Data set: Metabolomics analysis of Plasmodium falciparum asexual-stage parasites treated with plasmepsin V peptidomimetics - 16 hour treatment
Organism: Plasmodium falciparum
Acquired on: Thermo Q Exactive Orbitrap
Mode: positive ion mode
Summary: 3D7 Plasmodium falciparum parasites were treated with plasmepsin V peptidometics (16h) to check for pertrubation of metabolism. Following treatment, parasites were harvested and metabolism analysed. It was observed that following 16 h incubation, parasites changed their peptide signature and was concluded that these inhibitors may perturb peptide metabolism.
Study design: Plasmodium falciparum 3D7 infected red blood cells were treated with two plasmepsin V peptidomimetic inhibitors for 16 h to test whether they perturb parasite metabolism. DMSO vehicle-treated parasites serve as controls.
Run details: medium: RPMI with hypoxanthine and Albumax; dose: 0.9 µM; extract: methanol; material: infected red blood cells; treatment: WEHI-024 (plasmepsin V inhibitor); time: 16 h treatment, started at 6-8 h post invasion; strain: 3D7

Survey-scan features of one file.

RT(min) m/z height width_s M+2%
14.80 147.064 1.5e6 17 -
14.80 717.465 6.0e5 52 -
14.80 147.125 5.2e5 11 -
14.80 252.048 4.6e5 91 -
14.82 130.050 5.0e7 18 -
14.83 147.076 1.9e8 17 1
14.83 222.988 1.5e6 14 14
14.83 101.071 7.7e5 11 -
14.83 167.022 4.6e5 18 -
14.85 148.073 1.5e6 17 -
14.87 130.060 4.5e5 16 -
14.88 491.299 9.7e5 91 -
14.88 101.071 7.1e5 6 -
14.88 147.121 5.4e5 21 -
14.88 260.943 4.5e5 15 -
14.93 147.067 9.7e5 18 -
14.99 134.045 4.7e5 13 -
14.99 245.061 4.2e5 10 -
15.04 104.070 5.7e6 15 1
15.04 87.044 5.0e5 12 -
15.15 245.113 1.5e6 15 -
15.20 133.061 3.7e6 13 1
15.20 171.016 3.0e6 12 7
15.20 244.165 6.4e5 24 -
15.26 359.738 4.8e5 100 -
15.34 338.831 6.6e5 65 -
15.35 176.875 7.2e6 74 -
15.35 94.929 1.7e6 84 -
15.37 276.831 1.0e6 63 -
15.40 178.873 1.6e6 73 -
15.47 232.841 8.4e5 66 -
15.48 638.699 5.6e5 65 -
15.48 476.743 4.5e5 56 -
15.50 438.788 5.1e5 63 -
15.51 231.097 5.6e6 15 2
15.51 376.787 8.9e5 63 -
15.53 314.787 9.2e5 61 -
15.54 359.237 1.1e6 95 -
15.59 159.076 8.8e5 16 -
15.62 176.103 3.2e6 16 -
15.64 214.059 5.6e5 15 -
15.69 106.050 7.7e5 13 -
15.73 485.198 1.2e6 15 4
16.00 399.144 9.7e5 22 5
16.00 122.081 4.7e5 23 -
16.04 212.851 1.1e6 20 -
16.05 250.807 5.6e5 23 -
16.07 174.896 1.5e6 16 -
16.86 279.686 6.6e5 25 -
17.01 219.026 4.1e6 13 7
17.01 198.097 1.2e6 10 -
17.28 177.050 1.8e6 14 -
17.28 215.006 9.7e5 15 -
17.28 134.045 6.1e5 13 -
17.44 242.642 2.1e6 18 -
17.44 307.083 9.0e5 12 -
17.46 613.158 1.2e6 15 14
17.46 651.113 5.1e5 13 23
18.60 356.075 1.3e6 14 5
18.61 308.091 8.0e5 18 4
18.87 206.152 5.1e5 25 -
19.77 131.118 2.1e6 27 -
20.58 369.249 6.7e5 16 -
20.61 179.128 1.4e6 15 -
20.66 104.107 4.4e6 24 -
20.66 357.249 3.1e6 16 -
20.98 265.111 4.1e5 43 -
21.36 189.160 5.3e6 13 1
21.54 246.181 1.6e6 11 -
21.56 252.163 6.6e5 10 -
22.03 133.097 3.6e6 14 1
22.03 116.070 1.2e6 14 -
22.03 115.086 4.2e5 14 -
22.66 147.113 1.6e6 13 -
24.05 175.119 8.8e6 26 -
27.63 149.023 1.1e6 26 -
27.63 114.091 4.0e5 10 -
27.66 349.264 4.9e5 27 -
27.69 234.077 4.9e5 20 -
27.71 199.169 7.2e5 25 -
27.71 158.154 6.8e5 24 -
27.71 217.180 4.4e5 23 -
27.72 279.158 2.2e6 26 -
27.72 497.336 6.1e5 19 -
27.72 230.247 5.4e5 28 -
27.75 327.008 8.1e5 22 -
27.77 276.195 9.1e5 30 -
27.77 304.248 4.5e5 26 -
27.79 462.348 7.7e5 10 -
27.79 393.311 7.6e5 34 -
27.82 453.239 4.7e5 7 -
27.82 227.199 4.6e5 19 -
27.85 268.104 6.7e5 44 -
27.85 340.191 5.1e5 13 -
27.86 227.175 7.6e7 40 1
27.86 217.107 6.6e6 28 -
27.86 234.133 3.1e6 37 -
27.86 192.138 2.3e6 27 -
27.86 209.164 8.2e5 30 -
27.86 329.005 7.4e5 29 -
27.86 340.293 6.6e5 12 -
27.86 114.091 6.4e5 21 -
27.86 239.089 6.2e5 14 -
27.86 340.327 6.0e5 8 -
27.86 142.122 4.0e5 6 -
27.88 231.185 7.6e5 17 -
27.91 249.157 1.2e6 30 -
27.91 453.409 7.4e5 16 -
27.92 249.205 6.7e5 22 -
27.94 100.112 5.8e5 38 -
27.95 272.233 6.5e5 29 -
27.97 362.240 2.0e6 29 -
27.97 724.568 4.3e5 22 -
27.98 498.401 7.8e5 37 -
28.02 340.259 1.8e8 36 -
28.02 453.343 1.6e8 37 5
28.02 352.252 2.3e6 31 -
28.02 698.543 9.0e5 27 -
28.02 331.755 6.3e5 10 -
28.03 679.509 5.6e7 32 -
28.03 470.369 3.6e7 34 5
28.03 475.325 1.7e7 34 -
28.03 701.492 1.4e7 27 11
28.03 343.305 6.3e5 35 -
28.03 475.827 4.3e5 6 -
28.05 453.256 6.3e5 14 -
28.05 352.753 4.6e5 17 -
28.08 340.760 7.2e7 36 -
28.08 680.513 2.4e7 31 4
28.08 351.250 2.0e7 31 -
28.08 696.536 9.0e6 30 -
28.08 476.328 4.4e6 32 -
28.08 227.676 8.1e5 23 -
28.08 113.334 4.9e5 36 -
28.09 453.844 3.4e6 35 -
28.09 464.333 1.3e6 27 -
28.09 362.741 8.1e5 29 -
28.09 362.788 8.1e5 12 -
28.09 340.293 6.9e5 10 -
28.09 340.314 6.7e5 26 -
28.09 453.428 5.9e5 16 -
28.11 331.253 1.8e6 37 -
28.12 453.409 1.1e6 11 -
28.12 340.224 8.8e5 25 -
28.14 277.229 8.6e5 21 -
28.14 85.064 4.9e5 37 -
28.17 453.238 4.8e5 22 -
28.18 340.326 5.5e5 14 -
28.18 227.199 4.3e5 6 -
28.20 340.302 1.2e6 34 -
28.20 464.836 7.2e5 29 -
28.20 454.848 4.2e5 13 -
28.23 340.179 5.7e5 14 -
28.23 340.716 4.5e5 5 -
28.24 276.727 2.0e6 43 -
28.29 340.293 6.0e5 5 -
28.41 231.124 5.6e5 17 -
28.53 215.129 6.4e5 23 -
28.53 122.060 4.1e5 16 -
29.52 151.032 1.8e6 25 -
